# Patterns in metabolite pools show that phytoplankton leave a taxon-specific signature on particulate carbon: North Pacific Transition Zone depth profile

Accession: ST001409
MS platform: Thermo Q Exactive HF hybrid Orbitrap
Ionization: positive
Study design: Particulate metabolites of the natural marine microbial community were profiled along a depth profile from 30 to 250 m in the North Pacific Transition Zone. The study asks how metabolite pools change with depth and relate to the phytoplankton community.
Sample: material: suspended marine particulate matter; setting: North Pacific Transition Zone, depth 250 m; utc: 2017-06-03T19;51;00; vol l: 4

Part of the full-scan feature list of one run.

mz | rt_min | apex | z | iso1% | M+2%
94.547 | 15.67 | 1.4e5 | - | - | -
95.050 | 15.67 | 3.9e4 | - | - | -
115.051 | 15.67 | 3.1e4 | - | - | -
72.045 | 15.67 | 3.0e4 | - | - | -
169.122 | 15.67 | 3.0e4 | - | - | -
123.965 | 15.67 | 2.8e4 | - | - | -
89.035 | 15.67 | 2.6e4 | - | - | -
400.244 | 15.69 | 1.4e5 | 1 | 21 | -
190.108 | 15.69 | 3.5e4 | - | - | -
187.999 | 15.69 | 3.5e4 | - | - | -
161.096 | 15.69 | 3.3e4 | - | - | -
113.060 | 15.69 | 2.9e4 | - | - | -
144.113 | 15.69 | 2.6e4 | - | - | -
115.059 | 15.72 | 2.7e4 | - | - | -
516.851 | 15.74 | 3.6e4 | - | - | -
127.062 | 15.74 | 3.0e4 | - | - | -
146.081 | 15.74 | 2.6e4 | - | - | -
463.925 | 15.74 | 2.5e4 | - | - | -
165.008 | 15.75 | 4.5e4 | - | - | -
702.857 | 15.75 | 2.8e4 | - | - | -
472.878 | 15.75 | 2.8e4 | - | - | -
82.053 | 15.75 | 2.7e4 | - | - | -
139.075 | 15.75 | 2.6e4 | - | - | -
128.107 | 15.77 | 2.5e4 | - | - | -
313.143 | 15.78 | 4.6e4 | - | - | -
222.009 | 15.78 | 2.7e4 | - | - | -
470.882 | 15.80 | 8.1e4 | - | - | -
141.006 | 15.80 | 5.3e4 | - | - | -
195.025 | 15.80 | 4.7e4 | - | - | -
210.087 | 15.80 | 3.4e4 | - | - | -
63.058 | 15.80 | 2.7e4 | - | - | -
421.902 | 15.81 | 5.1e4 | - | - | -
167.123 | 15.81 | 4.1e4 | - | - | -
159.017 | 15.81 | 2.6e4 | - | - | -
414.989 | 15.84 | 2.9e4 | - | - | -
94.546 | 15.87 | 1.1e5 | - | - | -
127.076 | 15.87 | 2.6e4 | - | - | -
191.093 | 15.87 | 2.6e4 | - | - | -
396.914 | 15.89 | 9.3e4 | - | - | -
166.050 | 15.89 | 2.6e4 | - | - | -
155.082 | 15.89 | 2.5e4 | - | - | -
95.050 | 15.91 | 4.0e4 | - | - | -
127.070 | 15.91 | 2.8e4 | - | - | -
477.906 | 15.92 | 3.7e4 | - | - | -
136.076 | 15.92 | 3.0e4 | - | - | -
147.931 | 15.92 | 2.7e4 | - | - | -
365.207 | 15.94 | 4.2e4 | - | - | -
94.546 | 15.97 | 1.2e5 | - | - | -
111.039 | 15.98 | 2.8e4 | - | - | -
386.931 | 16.00 | 5.4e4 | - | - | -
194.887 | 16.00 | 4.6e4 | - | - | -
85.040 | 16.00 | 2.7e4 | - | - | -
153.102 | 16.01 | 3.4e4 | - | - | -
120.102 | 16.01 | 3.0e4 | - | - | -
274.274 | 16.01 | 2.5e4 | - | - | -
150.091 | 16.03 | 2.6e4 | - | - | -
111.081 | 16.04 | 2.8e4 | - | - | -
169.097 | 16.04 | 2.6e4 | - | - | -
134.118 | 16.06 | 2.9e4 | - | - | -
521.898 | 16.09 | 2.6e4 | - | - | -
384.934 | 16.12 | 1.4e5 | - | - | -
281.920 | 16.12 | 2.9e4 | - | - | -
227.520 | 16.15 | 2.5e4 | - | - | -
187.999 | 16.15 | 2.4e4 | - | - | -
470.902 | 16.17 | 3.5e4 | - | - | -
136.076 | 16.18 | 2.5e4 | - | - | -
94.546 | 16.21 | 1.2e5 | - | - | -
157.097 | 16.21 | 2.7e4 | - | - | -
327.994 | 16.23 | 3.9e4 | - | - | -
95.049 | 16.24 | 3.0e4 | - | - | -
139.075 | 16.24 | 2.5e4 | - | - | -
404.987 | 16.26 | 2.9e4 | - | - | -
363.960 | 16.28 | 5.7e4 | - | - | -
373.058 | 16.32 | 3.6e4 | - | - | -
322.946 | 16.34 | 7.8e4 | - | - | -
521.898 | 16.34 | 2.9e4 | - | - | -
385.935 | 16.35 | 4.1e4 | - | - | -
178.098 | 16.35 | 2.5e4 | - | - | -
213.094 | 16.38 | 3.5e4 | - | - | -
94.546 | 16.40 | 1.2e5 | - | - | -
258.955 | 16.41 | 3.7e4 | - | - | -
95.050 | 16.41 | 3.3e4 | - | - | -
168.596 | 16.43 | 3.0e4 | - | - | -
442.884 | 16.45 | 4.8e4 | - | - | -
226.976 | 16.45 | 3.1e4 | - | - | -
147.076 | 16.46 | 2.8e4 | - | - | -
468.904 | 16.49 | 5.6e4 | - | - | -
95.049 | 16.57 | 3.3e4 | - | - | -
344.916 | 16.61 | 2.5e4 | - | - | -
213.094 | 16.63 | 3.5e4 | - | - | -
342.995 | 16.63 | 2.5e4 | - | - | -
475.962 | 16.65 | 3.2e4 | - | - | -
299.981 | 16.71 | 6.2e4 | - | - | -
357.971 | 16.71 | 2.7e4 | - | - | -
128.118 | 16.71 | 2.6e4 | - | - | -
142.123 | 16.71 | 2.5e4 | - | - | -
341.994 | 16.74 | 3.9e4 | - | - | -
123.007 | 16.74 | 2.5e4 | - | - | -
348.967 | 16.77 | 1.4e5 | 1 | 35 | -
406.916 | 16.77 | 3.7e4 | - | - | -
474.965 | 16.77 | 3.5e4 | - | - | -
242.977 | 16.79 | 5.1e4 | - | - | -
94.546 | 16.82 | 1.2e5 | - | - | -
241.943 | 16.82 | 2.5e4 | - | - | -
304.978 | 16.84 | 3.5e4 | - | - | -
490.886 | 16.84 | 2.5e4 | - | - | -
95.050 | 16.85 | 3.8e4 | - | - | -
95.044 | 16.87 | 1.5e5 | - | - | -
350.964 | 16.87 | 4.5e4 | - | - | -
282.969 | 16.88 | 1.1e5 | - | - | -
284.967 | 16.95 | 3.8e4 | - | - | -
281.936 | 16.96 | 2.5e4 | - | - | -
95.049 | 17.02 | 3.9e4 | - | - | -
195.975 | 17.02 | 2.4e4 | - | - | -
94.546 | 17.05 | 1.1e5 | - | - | -
130.098 | 17.07 | 3.2e4 | - | - | -
182.078 | 17.07 | 2.5e4 | - | - | -
75.056 | 17.08 | 1.2e5 | - | - | -
94.547 | 17.08 | 8.5e4 | - | - | -
165.064 | 17.08 | 8.5e4 | - | - | -
183.034 | 17.08 | 3.4e4 | - | - | -
95.050 | 17.08 | 3.4e4 | - | - | -
283.971 | 17.08 | 3.0e4 | - | - | -
167.082 | 17.08 | 2.5e4 | - | - | -
134.071 | 17.10 | 2.6e4 | - | - | -
141.066 | 17.10 | 2.5e4 | - | - | -
170.068 | 17.12 | 6.1e4 | - | - | -
213.094 | 17.13 | 4.3e4 | - | - | -
191.093 | 17.13 | 3.1e4 | - | - | -
97.065 | 17.13 | 3.0e4 | - | - | -
298.947 | 17.18 | 3.3e4 | - | - | -
147.113 | 17.22 | 4.3e4 | - | - | -
312.910 | 17.22 | 3.0e4 | - | - | -
113.091 | 17.25 | 4.0e4 | - | - | -
450.948 | 17.27 | 3.0e4 | - | - | -
150.112 | 17.27 | 2.6e4 | - | - | -
398.994 | 17.28 | 3.1e4 | - | - | -
340.960 | 17.28 | 3.0e4 | - | - | -
266.006 | 17.28 | 2.5e4 | - | - | -
223.945 | 17.30 | 3.0e4 | - | - | -
234.134 | 17.30 | 2.8e4 | - | - | -
227.519 | 17.31 | 2.5e4 | - | - | -
324.846 | 17.33 | 5.0e4 | - | - | -
129.077 | 17.33 | 3.0e4 | - | - | -
193.063 | 17.33 | 2.9e4 | - | - | -
222.149 | 17.35 | 2.7e4 | - | - | -
145.076 | 17.35 | 2.7e4 | - | - | -
165.064 | 17.36 | 8.1e4 | - | - | -
444.867 | 17.36 | 5.0e4 | - | - | -
258.955 | 17.36 | 2.6e4 | - | - | -
125.020 | 17.38 | 2.7e4 | - | - | -
94.546 | 17.41 | 1.0e5 | - | - | -
142.123 | 17.41 | 2.9e4 | - | - | -
180.102 | 17.41 | 2.5e4 | - | - | -
123.007 | 17.42 | 2.6e4 | - | - | -
213.094 | 17.45 | 3.8e4 | - | - | -
95.049 | 17.45 | 3.3e4 | - | - | -
115.059 | 17.50 | 3.5e4 | - | - | -
442.869 | 17.51 | 5.9e4 | - | - | -
473.964 | 17.51 | 5.9e4 | - | - | -
99.092 | 17.51 | 3.2e4 | - | - | -
326.844 | 17.56 | 3.0e4 | - | - | -
136.062 | 17.59 | 2.8e4 | - | - | -
126.075 | 17.59 | 2.7e4 | - | - | -
213.094 | 17.61 | 3.8e4 | - | - | -
120.982 | 17.61 | 3.1e4 | - | - | -
110.009 | 17.61 | 2.5e4 | - | - | -
193.002 | 17.62 | 3.3e4 | - | - | -
106.066 | 17.62 | 2.9e4 | - | - | -
232.984 | 17.62 | 2.6e4 | - | - | -
179.093 | 17.62 | 2.6e4 | - | - | -
115.059 | 17.67 | 3.0e4 | - | - | -
152.039 | 17.68 | 3.2e4 | - | - | -
94.546 | 17.70 | 1.4e5 | - | - | -
178.986 | 17.70 | 3.9e4 | - | - | -
207.018 | 17.71 | 3.8e4 | - | - | -
193.063 | 17.75 | 2.6e4 | - | - | -
63.058 | 17.76 | 3.0e4 | - | - | -
266.956 | 17.78 | 3.2e4 | - | - | -
95.050 | 17.81 | 4.5e4 | - | - | -
134.071 | 17.81 | 2.5e4 | - | - | -
181.082 | 17.82 | 2.5e4 | - | - | -
172.153 | 17.85 | 3.1e4 | - | - | -
157.097 | 17.85 | 2.7e4 | - | - | -
166.050 | 17.88 | 2.5e4 | - | - | -
95.049 | 17.91 | 3.8e4 | - | - | -
126.091 | 17.95 | 3.4e4 | - | - | -
107.049 | 17.95 | 2.6e4 | - | - | -
165.102 | 17.96 | 2.9e4 | - | - | -
281.936 | 17.96 | 2.9e4 | - | - | -
94.547 | 17.98 | 9.3e4 | - | - | -
298.947 | 17.98 | 2.7e4 | - | - | -
114.055 | 18.04 | 2.9e4 | - | - | -
101.060 | 18.05 | 2.6e4 | - | - | -
134.118 | 18.08 | 2.6e4 | - | - | -
166.050 | 18.12 | 2.6e4 | - | - | -
115.087 | 18.12 | 2.5e4 | - | - | -
136.076 | 18.15 | 2.8e4 | - | - | -
141.066 | 18.16 | 2.8e4 | - | - | -
187.127 | 18.18 | 2.9e4 | - | - | -
234.134 | 18.19 | 2.5e4 | - | - | -
95.050 | 18.21 | 4.6e4 | - | - | -
213.094 | 18.21 | 4.1e4 | - | - | -
139.988 | 18.21 | 3.4e4 | - | - | -
279.890 | 18.21 | 2.9e4 | - | - | -
183.073 | 18.21 | 2.8e4 | - | - | -
167.154 | 18.22 | 3.4e4 | - | - | -
152.071 | 18.22 | 3.2e4 | - | - | -
199.169 | 18.22 | 2.5e4 | - | - | -
123.117 | 18.24 | 2.9e4 | - | - | -
153.102 | 18.25 | 3.0e4 | - | - | -
154.990 | 18.27 | 1.2e5 | - | - | -
156.991 | 18.27 | 1.0e5 | - | - | -
158.986 | 18.27 | 3.4e4 | - | - | -
101.108 | 18.28 | 2.6e4 | - | - | -
126.077 | 18.30 | 3.2e4 | - | - | -
123.964 | 18.32 | 3.1e4 | - | - | -
213.094 | 18.33 | 3.7e4 | - | - | -
166.086 | 18.33 | 2.9e4 | - | - | -
171.102 | 18.33 | 2.9e4 | - | - | -
543.942 | 18.35 | 3.0e4 | - | - | -
94.546 | 18.38 | 1.1e5 | - | - | -
255.963 | 18.38 | 2.6e4 | - | - | -
240.986 | 18.39 | 2.5e4 | - | - | -
192.138 | 18.39 | 2.5e4 | - | - | -
95.049 | 18.41 | 4.0e4 | - | - | -
94.546 | 18.42 | 1.1e5 | - | - | -
116.082 | 18.42 | 2.7e4 | - | - | -
166.082 | 18.42 | 2.6e4 | - | - | -
152.036 | 18.44 | 8.5e4 | - | - | -
354.940 | 18.44 | 3.6e4 | - | - | -
227.518 | 18.44 | 2.5e4 | - | - | -
213.094 | 18.45 | 3.0e4 | - | - | -
398.968 | 18.45 | 2.8e4 | - | - | -
107.049 | 18.45 | 2.6e4 | - | - | -
219.899 | 18.47 | 6.9e4 | - | - | -
95.049 | 18.47 | 4.8e4 | - | - | -
193.063 | 18.47 | 2.8e4 | - | - | -
181.052 | 18.55 | 2.6e4 | - | - | -
94.546 | 18.62 | 1.2e5 | - | - | -
312.910 | 18.64 | 3.1e4 | - | - | -
165.064 | 18.67 | 8.3e4 | - | - | -
275.091 | 18.68 | 9.8e4 | - | - | -
91.095 | 18.70 | 2.6e4 | - | - | -
71.061 | 18.71 | 2.7e4 | - | - | -
139.075 | 18.75 | 2.9e4 | - | - | -
454.961 | 18.75 | 2.6e4 | - | - | -
95.050 | 18.76 | 4.5e4 | - | - | -
193.063 | 18.79 | 2.7e4 | - | - | -
115.087 | 18.79 | 2.6e4 | - | - | -
125.020 | 18.81 | 2.7e4 | - | - | -
398.994 | 18.84 | 2.6e4 | - | - | -
324.846 | 18.85 | 5.8e4 | - | - | -
501.914 | 18.85 | 4.6e4 | - | - | -
439.995 | 18.85 | 3.9e4 | - | - | -
269.035 | 18.87 | 4.2e4 | - | - | -
180.102 | 18.87 | 2.7e4 | - | - | -
233.980 | 18.88 | 4.7e4 | - | - | -
322.848 | 18.88 | 4.5e4 | - | - | -
498.951 | 18.88 | 4.1e4 | - | - | -
239.128 | 18.88 | 3.3e4 | - | - | -
499.952 | 18.88 | 2.8e4 | - | - | -
166.050 | 18.88 | 2.7e4 | - | - | -
95.050 | 18.90 | 5.5e4 | - | - | -
500.949 | 18.90 | 3.3e4 | - | - | -
524.897 | 18.90 | 3.1e4 | - | - | -
174.113 | 18.91 | 2.6e4 | - | - | -
94.546 | 18.93 | 1.2e5 | - | - | -
162.103 | 18.93 | 2.6e4 | - | - | -
444.867 | 18.96 | 5.5e4 | - | - | -
134.118 | 18.96 | 2.5e4 | - | - | -
115.060 | 18.96 | 2.5e4 | - | - | -
94.547 | 18.98 | 6.8e4 | - | - | -
171.102 | 18.98 | 2.7e4 | - | - | -
183.034 | 18.98 | 2.5e4 | - | - | -
141.066 | 18.99 | 3.3e4 | - | - | -
236.916 | 19.01 | 7.1e4 | - | - | -
280.002 | 19.01 | 2.5e4 | - | - | -
198.009 | 19.02 | 6.1e4 | - | - | -
182.078 | 19.04 | 2.8e4 | - | - | -
128.107 | 19.04 | 2.7e4 | - | - | -
165.064 | 19.10 | 7.8e4 | - | - | -
544.939 | 19.10 | 3.5e4 | - | - | -
193.063 | 19.11 | 2.6e4 | - | - | -
242.020 | 19.13 | 3.9e4 | - | - | -
114.067 | 19.13 | 2.9e4 | - | - | -
98.097 | 19.14 | 2.5e4 | - | - | -
228.123 | 19.18 | 2.6e4 | - | - | -
213.094 | 19.22 | 3.7e4 | - | - | -
227.018 | 19.24 | 7.8e4 | - | - | -
241.019 | 19.33 | 1.3e5 | - | - | -
115.059 | 19.33 | 2.6e4 | - | - | -
344.929 | 19.41 | 3.9e4 | - | - | -
274.959 | 19.41 | 3.6e4 | - | - | -
122.097 | 19.42 | 3.1e4 | - | - | -
416.978 | 19.42 | 2.7e4 | - | - | -
271.008 | 19.48 | 5.2e4 | - | - | -
194.060 | 19.51 | 4.1e4 | - | - | -
190.050 | 19.51 | 2.8e4 | - | - | -
165.064 | 19.54 | 8.9e4 | - | - | -
214.099 | 19.54 | 5.8e4 | - | - | -
91.095 | 19.54 | 2.7e4 | - | - | -
178.083 | 19.56 | 2.6e4 | - | - | -
103.051 | 19.56 | 2.6e4 | - | - | -
414.980 | 19.58 | 4.8e4 | - | - | -
181.082 | 19.58 | 2.6e4 | - | - | -
111.081 | 19.58 | 2.5e4 | - | - | -
94.546 | 19.59 | 1.1e5 | - | - | -
149.014 | 19.59 | 4.3e4 | - | - | -
213.094 | 19.59 | 3.4e4 | - | - | -
226.021 | 19.62 | 6.8e4 | - | - | -
85.040 | 19.62 | 2.7e4 | - | - | -
193.002 | 19.64 | 2.7e4 | - | - | -
189.113 | 19.64 | 2.6e4 | - | - | -
415.982 | 19.73 | 2.5e4 | - | - | -
396.970 | 19.74 | 6.4e4 | - | - | -
129.077 | 19.74 | 2.5e4 | - | - | -
240.022 | 19.76 | 1.2e5 | - | - | -
333.082 | 19.76 | 2.9e4 | - | - | -
256.264 | 19.76 | 2.8e4 | - | - | -
188.128 | 19.78 | 2.9e4 | - | - | -
103.051 | 19.79 | 3.2e4 | - | - | -
318.112 | 19.79 | 3.2e4 | - | - | -
178.986 | 19.82 | 3.6e4 | - | - | -
94.546 | 19.84 | 1.0e5 | - | - | -
398.968 | 19.84 | 3.1e4 | - | - | -
183.034 | 19.85 | 2.9e4 | - | - | -
279.890 | 19.85 | 2.5e4 | - | - | -
95.050 | 19.87 | 5.0e4 | - | - | -
232.984 | 19.90 | 4.5e4 | - | - | -
274.057 | 19.90 | 3.0e4 | - | - | -
136.076 | 19.90 | 2.5e4 | - | - | -
198.185 | 19.91 | 2.5e4 | - | - | -
398.994 | 19.91 | 2.5e4 | - | - | -
256.264 | 19.91 | 2.5e4 | - | - | -
524.897 | 19.93 | 2.9e4 | - | - | -
326.844 | 19.93 | 2.8e4 | - | - | -
231.983 | 19.94 | 1.5e5 | - | - | -
279.001 | 19.94 | 3.7e4 | - | - | -
454.961 | 19.94 | 2.6e4 | - | - | -
143.055 | 19.96 | 4.1e4 | - | - | -
141.066 | 19.98 | 2.8e4 | - | - | -
94.546 | 19.99 | 1.0e5 | - | - | -
95.050 | 20.02 | 4.9e4 | - | - | -
214.100 | 20.04 | 5.2e4 | - | - | -
63.058 | 20.04 | 2.8e4 | - | - | -
139.988 | 20.08 | 2.8e4 | - | - | -
437.997 | 20.14 | 8.2e4 | - | - | -
103.051 | 20.16 | 3.1e4 | - | - | -
139.050 | 20.16 | 2.6e4 | - | - | -
94.546 | 20.19 | 9.6e4 | - | - | -
442.869 | 20.19 | 4.8e4 | - | - | -
95.050 | 20.19 | 4.2e4 | - | - | -
454.961 | 20.21 | 2.7e4 | - | - | -
181.108 | 20.22 | 2.5e4 | - | - | -
647.884 | 20.24 | 3.9e4 | - | - | -
141.066 | 20.25 | 2.6e4 | - | - | -
270.012 | 20.27 | 4.5e4 | - | - | -
438.998 | 20.27 | 4.3e4 | - | - | -
126.078 | 20.30 | 3.2e4 | - | - | -
152.071 | 20.30 | 2.6e4 | - | - | -
101.985 | 20.31 | 2.8e4 | - | - | -
111.039 | 20.31 | 2.6e4 | - | - | -
141.091 | 20.39 | 2.9e4 | - | - | -
187.999 | 20.44 | 3.0e4 | - | - | -
63.058 | 20.44 | 2.7e4 | - | - | -
115.051 | 20.45 | 2.7e4 | - | - | -
279.890 | 20.45 | 2.7e4 | - | - | -
85.085 | 20.47 | 2.6e4 | - | - | -
502.915 | 20.48 | 3.4e4 | - | - | -
326.844 | 20.48 | 2.9e4 | - | - | -
186.149 | 20.48 | 2.5e4 | - | - | -
142.123 | 20.51 | 2.5e4 | - | - | -
94.546 | 20.53 | 1.1e5 | - | - | -
524.897 | 20.56 | 3.0e4 | - | - | -
213.094 | 20.58 | 3.8e4 | - | - | -
95.050 | 20.61 | 5.4e4 | - | - | -
174.113 | 20.61 | 2.5e4 | - | - | -
542.941 | 20.64 | 5.0e4 | - | - | -
543.942 | 20.64 | 3.0e4 | - | - | -
94.546 | 20.71 | 9.3e4 | - | - | -
182.078 | 20.71 | 2.9e4 | - | - | -
165.102 | 20.71 | 2.6e4 | - | - | -
154.044 | 20.71 | 2.6e4 | - | - | -
401.247 | 20.73 | 2.8e4 | - | - | -
214.100 | 20.74 | 5.4e4 | - | - | -
158.015 | 20.74 | 4.3e4 | - | - | -
284.988 | 20.81 | 4.7e4 | - | - | -
650.885 | 20.81 | 2.5e4 | - | - | -
314.997 | 20.82 | 9.7e4 | - | - | -
85.040 | 20.82 | 2.5e4 | - | - | -
187.127 | 20.84 | 2.5e4 | - | - | -
190.050 | 20.84 | 2.5e4 | - | - | -
183.073 | 20.85 | 2.6e4 | - | - | -
199.169 | 20.88 | 2.6e4 | - | - | -
155.982 | 20.90 | 9.6e4 | - | - | -
213.094 | 20.90 | 3.1e4 | - | - | -
221.897 | 20.91 | 6.1e4 | - | - | -
203.007 | 20.91 | 3.9e4 | - | - | -
123.117 | 20.91 | 3.0e4 | - | - | -
